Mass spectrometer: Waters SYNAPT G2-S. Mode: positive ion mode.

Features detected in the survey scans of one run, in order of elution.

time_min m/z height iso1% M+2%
14.28 911.733 6.7e2 59 -
14.28 611.544 5.8e2 - -
14.28 740.525 5.6e2 - -
14.28 904.507 5.5e2 - -
14.28 633.513 5.2e2 - -
14.28 342.311 4.9e2 - -
14.28 385.347 4.6e2 - -
14.28 482.405 4.6e2 - -
14.31 493.393 1.8e3 - -
14.31 927.731 1.3e3 - -
14.31 537.492 1.2e3 40 -
14.31 613.519 1.2e3 - -
14.31 327.238 9.3e2 - -
14.31 792.677 7.9e2 74 -
14.31 605.552 6.6e2 - -
14.31 579.532 6.2e2 - -
14.31 563.509 6.1e2 - -
14.31 589.485 5.7e2 - -
14.31 760.583 5.2e2 - -
14.31 618.522 4.9e2 - -
14.31 524.478 4.7e2 - -
14.31 656.527 4.6e2 - -
14.31 833.479 4.6e2 - -
14.35 549.492 3.7e3 - -
14.35 929.736 1.2e3 - -
14.35 879.505 9.0e2 72 -
14.35 771.613 8.6e2 - -
14.35 808.519 7.3e2 - -
14.35 710.143 6.1e2 - -
14.35 885.723 5.4e2 - -
14.35 721.483 5.1e2 - -
14.38 384.239 5.6e2 - -
14.38 332.335 4.8e2 - -
14.42 688.161 2.1e3 33 -
14.47 943.708 7.1e2 - -
14.47 325.216 4.9e2 - -
14.47 164.130 4.6e2 - -
14.50 98.977 2.6e3 - -
14.50 339.231 1.2e3 - -
14.50 620.788 1.1e3 - -
14.54 1034.390 5.7e3 - -
14.54 517.699 4.0e3 - -
14.54 1054.359 3.3e3 - -
14.54 1020.376 1.7e3 - -
14.54 1056.368 1.3e3 - -
14.57 768.128 4.3e4 24 -
14.57 790.109 7.7e3 - -
14.57 428.040 6.4e3 - -
14.57 384.568 5.6e3 - -
14.57 508.007 2.8e3 - -
14.57 261.129 2.4e3 - -
14.57 136.063 1.9e3 - -
14.57 308.093 1.4e3 - -
14.61 759.234 5.1e3 - -
14.61 366.142 3.6e3 - -
14.64 380.122 4.6e3 - -
14.70 1138.344 2.5e3 - -
